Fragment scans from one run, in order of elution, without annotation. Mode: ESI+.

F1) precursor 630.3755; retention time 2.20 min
MZ	630.375	595.424	570.272	531.307	531.274	510.211	496.174	411.178	397.202	373.080	355.061	307.119	263.128	133.061	119.084	100.113	83.085
I(rel)	100	2	1	1	29	2	3	2	4	2	1	1	3	2	11	8	1

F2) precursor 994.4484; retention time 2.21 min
MZ	994.447	977.414	921.373	865.296	506.244	489.215	433.153	377.088
I(rel)	41	8	6	11	29	100	40	24

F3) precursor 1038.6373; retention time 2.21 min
MZ	1038.635	550.306	549.302	548.298	533.278	532.277	531.271	508.376	507.367	399.218	398.199	397.205	119.085
I(rel)	10	39	46	24	84	100	55	99	5	4	5	6	8

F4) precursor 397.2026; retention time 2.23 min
MZ	397.199	380.208	356.179	355.219	296.214	296.192	263.125	216.950	150.029	149.024	135.086	119.085	73.068
I(rel)	100	40	10	5	18	31	8	7	14	34	13	92	4

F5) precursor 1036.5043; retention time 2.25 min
MZ	1036.505	548.297	531.271	397.198
I(rel)	33	40	100	7

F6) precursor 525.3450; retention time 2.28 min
MZ	507.362	185.076	184.073	124.999
I(rel)	8	25	100	5

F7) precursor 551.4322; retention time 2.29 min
MZ	551.431	534.287	533.298	521.261	414.192	313.206	310.135	309.133	298.139	297.130	295.192	264.136	238.168	237.161	184.075	135.084	134.068	133.065	120.089	119.087
I(rel)	51	100	7	5	12	34	7	7	7	7	78	4	19	16	16	4	5	7	11	29

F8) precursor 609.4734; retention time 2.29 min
MZ	551.451	551.423	551.385	549.383	549.360	549.162	522.362	489.331	489.212	471.195	421.275	353.227	295.205	185.071	184.071	161.099	136.060
I(rel)	41	82	14	54	27	54	13	77	51	25	95	33	75	31	100	29	27

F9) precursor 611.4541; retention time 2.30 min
MZ	611.447	569.440	551.434	524.368	373.218	355.212	331.220	313.205	295.193	281.052	184.072
I(rel)	19	13	98	49	4	12	5	56	100	4	17

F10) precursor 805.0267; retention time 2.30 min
MZ	805.023	786.526	634.882	562.318	548.805	548.355	548.334	547.349	546.338	543.345	524.371	488.267	450.358	420.780	184.074	104.108	89.061
I(rel)	100	2	2	4	2	2	1	7	1	10	2	1	2	1	2	2	1

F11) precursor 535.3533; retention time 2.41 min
MZ	535.355	526.349	524.370	508.326	506.358	490.312	487.275	341.303	300.970	184.072	104.107
I(rel)	93	5	100	9	34	8	43	6	4	17	15

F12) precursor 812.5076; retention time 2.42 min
MZ	812.509	607.560	577.293	530.378	524.367	506.354	184.075	104.109
I(rel)	100	1	1	11	19	6	2	3

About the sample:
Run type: pooled QC
Data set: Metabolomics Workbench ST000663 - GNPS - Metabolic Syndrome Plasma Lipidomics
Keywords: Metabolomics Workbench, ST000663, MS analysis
